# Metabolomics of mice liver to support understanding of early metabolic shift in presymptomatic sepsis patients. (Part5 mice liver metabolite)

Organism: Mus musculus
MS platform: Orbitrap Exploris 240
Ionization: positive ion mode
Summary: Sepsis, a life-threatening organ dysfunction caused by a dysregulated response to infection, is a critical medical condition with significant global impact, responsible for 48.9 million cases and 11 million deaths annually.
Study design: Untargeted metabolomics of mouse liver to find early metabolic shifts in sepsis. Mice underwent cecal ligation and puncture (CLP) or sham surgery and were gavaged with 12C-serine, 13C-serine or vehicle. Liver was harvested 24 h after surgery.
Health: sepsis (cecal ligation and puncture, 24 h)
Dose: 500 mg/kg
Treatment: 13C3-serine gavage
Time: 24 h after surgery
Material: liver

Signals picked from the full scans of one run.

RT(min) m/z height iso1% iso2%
5.56 216.142 1.8e5 - -
5.57 149.060 2.0e6 12 -
5.57 347.193 1.6e6 16 -
5.57 550.163 1.3e6 - -
5.57 266.011 1.2e6 11 10
5.57 131.049 1.2e6 8 -
5.57 385.085 9.5e5 20 -
5.57 375.224 7.3e5 - -
5.57 369.175 6.7e5 - -
5.57 103.054 5.9e5 - -
5.57 487.257 5.2e5 46 -
5.57 714.234 5.1e5 - -
5.57 572.145 4.4e5 - -
5.57 549.155 4.1e5 - -
5.57 331.165 3.1e5 - -
5.57 418.266 2.7e5 - -
5.57 405.228 2.4e5 - -
5.57 208.133 2.3e5 - -
5.57 107.049 2.2e5 - -
5.58 485.308 6.1e5 29 -
5.58 373.256 5.8e5 - -
5.58 349.154 5.3e5 - -
5.58 246.145 4.9e5 - -
5.58 247.111 4.4e5 - -
5.58 437.214 3.5e5 41 -
5.58 492.778 3.1e5 45 -
5.58 304.187 2.4e5 - -
5.59 150.058 3.4e5 - -
5.59 271.109 3.3e5 - -
5.59 361.245 2.9e5 23 -
5.59 384.772 2.7e5 38 -
5.59 381.177 2.2e5 - -
5.59 361.208 2.0e5 - -
5.59 836.498 1.9e5 - -
5.60 643.391 1.6e6 79 -
5.60 429.263 8.0e5 74 -
5.60 204.087 6.3e5 - -
5.60 568.297 4.3e5 68 -
5.60 417.246 3.9e5 - -
5.60 555.307 3.6e5 65 -
5.60 589.307 2.6e5 85 -
5.60 322.681 2.1e5 - -
5.60 226.069 1.8e5 - -
5.60 130.050 1.8e5 - -
5.62 213.160 6.1e5 14 -
5.62 310.174 4.4e5 - -
5.62 542.330 2.4e5 - -
5.63 328.094 1.4e6 9 -
5.63 570.325 1.2e6 29 -
5.63 316.114 1.2e6 - -
5.63 485.359 1.1e6 29 -
5.63 476.272 1.0e6 23 -
5.63 283.129 6.9e5 - -
5.63 242.150 6.7e5 - -
5.63 416.262 6.2e5 - -
5.63 317.118 6.0e5 - -
5.63 631.792 5.5e5 64 -
5.63 311.687 5.2e5 38 -
5.63 409.245 5.0e5 - -
5.63 282.142 4.7e5 - -
5.63 318.121 4.2e5 - -
5.63 338.859 4.2e5 65 -
5.63 357.866 3.8e5 56 -
5.63 319.124 2.7e5 - -
5.63 737.504 2.5e5 - -
5.63 507.785 2.3e5 45 -
5.63 222.149 2.2e5 - -
5.63 536.296 2.2e5 64 -
5.63 331.198 1.8e5 - -
5.64 290.171 7.1e5 - -
5.64 316.212 6.8e5 - -
5.64 376.263 4.5e5 - -
5.64 419.779 3.7e5 - -
5.64 522.304 3.5e5 - -
5.64 221.092 3.3e5 - -
5.64 368.145 3.1e5 - -
5.64 157.134 2.6e5 - -
5.64 483.209 2.4e5 - -
5.64 312.153 2.3e5 - -
5.64 225.121 2.1e5 - -
5.65 275.100 2.0e6 12 -
5.65 295.129 1.6e6 17 -
5.65 136.076 1.1e6 - -
5.65 530.265 5.6e5 58 -
5.65 396.874 4.4e5 65 -
5.65 399.266 4.2e5 - -
5.65 418.266 4.0e5 22 -
5.65 236.092 3.3e5 - -
5.66 302.196 1.3e6 - -
5.66 465.743 1.1e6 40 -
5.66 331.234 4.6e5 - -
5.66 417.246 3.9e5 - -
5.67 332.171 1.3e6 16 -
5.67 89.060 8.1e5 - -
5.67 133.086 8.0e5 - -
5.67 177.112 3.1e5 - -
5.67 303.131 3.0e5 - -
5.67 319.140 2.9e5 - -
5.67 390.187 2.8e5 - -
5.67 107.070 2.1e5 - -
5.67 324.191 2.0e5 - -
5.68 549.781 8.5e5 55 -
5.68 241.116 8.4e5 - -
5.68 477.293 6.6e5 52 -
5.68 382.245 6.6e5 - -
5.68 401.287 5.7e5 - -
5.68 132.102 3.9e5 - -
5.68 359.240 3.8e5 - -
5.68 217.105 3.7e5 - -
5.68 576.298 3.5e5 - -
5.68 173.128 3.4e5 - -
5.68 389.251 3.1e5 - -
5.68 201.123 2.9e5 - -
5.68 380.217 2.8e5 - -
5.68 189.123 2.2e5 - -
5.68 449.790 2.0e5 49 -
5.68 378.213 1.9e5 - -
5.69 324.155 1.2e6 17 -
5.69 292.133 1.1e6 - -
5.69 549.234 8.9e5 26 -
5.69 377.146 8.6e5 - -
5.69 137.046 7.4e5 - -
5.69 251.077 6.9e5 - -
5.69 444.293 4.4e5 - -
5.69 494.260 4.2e5 23 -
5.69 544.315 4.0e5 - -
5.69 273.059 2.8e5 - -
5.69 494.746 2.7e5 - -
5.69 346.137 2.7e5 - -
5.69 247.129 2.5e5 - -
5.69 100.076 2.1e5 - -
5.69 362.192 2.0e5 - -
5.69 399.253 1.9e5 59 -
5.69 659.025 1.8e5 127 -
5.71 480.714 5.5e5 49 -
5.71 252.158 5.0e5 - -
5.71 328.114 4.8e5 - -
5.71 505.611 4.4e5 83 -
5.71 230.102 3.1e5 - -
5.71 468.245 2.9e5 38 -
5.71 329.117 2.5e5 - -
5.71 537.566 2.1e5 63 -
5.71 537.817 1.8e5 - -
5.72 233.150 1.1e6 - -
5.72 616.322 8.0e5 104 -
5.72 421.275 6.2e5 68 -
5.72 382.180 4.9e5 19 21
5.72 248.113 3.9e5 - -
5.72 667.877 2.3e5 68 -
5.72 250.120 1.8e5 - -
5.73 72.081 1.0e6 - -
5.73 225.121 7.6e5 - -
5.73 631.409 3.9e5 69 -
5.73 104.071 3.4e5 - -
5.73 546.793 3.4e5 60 -
5.73 212.092 2.7e5 - -
5.73 348.177 2.1e5 - -
5.74 340.198 1.6e6 16 -
5.74 268.127 1.0e6 9 -
5.74 413.607 1.0e6 66 -
5.74 229.118 9.1e5 - -
5.74 118.086 8.8e5 7 -
5.74 619.906 5.5e5 75 -
5.74 317.161 4.9e5 - -
5.74 331.234 4.4e5 - -
5.74 522.667 4.4e5 82 -
5.74 574.310 4.0e5 52 -
5.74 228.134 3.7e5 - -
5.74 330.202 3.2e5 - -
5.74 421.256 2.2e5 - -
5.74 459.270 2.0e5 77 -
5.75 384.772 1.0e6 48 -
5.75 373.281 7.4e5 20 -
5.75 460.217 7.1e5 49 -
5.75 286.176 6.4e5 - -
5.75 357.747 5.9e5 36 -
5.75 369.219 4.9e5 38 -
5.75 615.283 3.5e5 69 -
5.75 256.850 3.4e5 - -
5.75 300.202 2.7e5 - -
5.75 361.208 2.3e5 - -
5.75 345.250 2.0e5 - -
5.76 494.264 6.8e5 50 -
5.76 365.182 3.8e5 - -
5.76 505.255 3.6e5 46 -
5.76 638.799 2.8e5 - -
5.76 558.325 2.4e5 - -
5.76 564.810 1.8e5 60 -
5.77 281.150 1.9e6 15 6
5.77 80.049 6.0e5 - -
5.77 90.055 4.3e5 - -
5.77 273.174 4.3e5 - -
5.77 283.104 4.2e5 - -
5.77 545.341 3.6e5 - -
5.77 137.046 3.0e5 - -
5.77 359.240 2.9e5 - -
5.77 430.229 2.6e5 43 -
5.77 162.076 2.1e5 - -
5.77 304.187 1.8e5 - -
5.78 350.153 7.9e5 - -
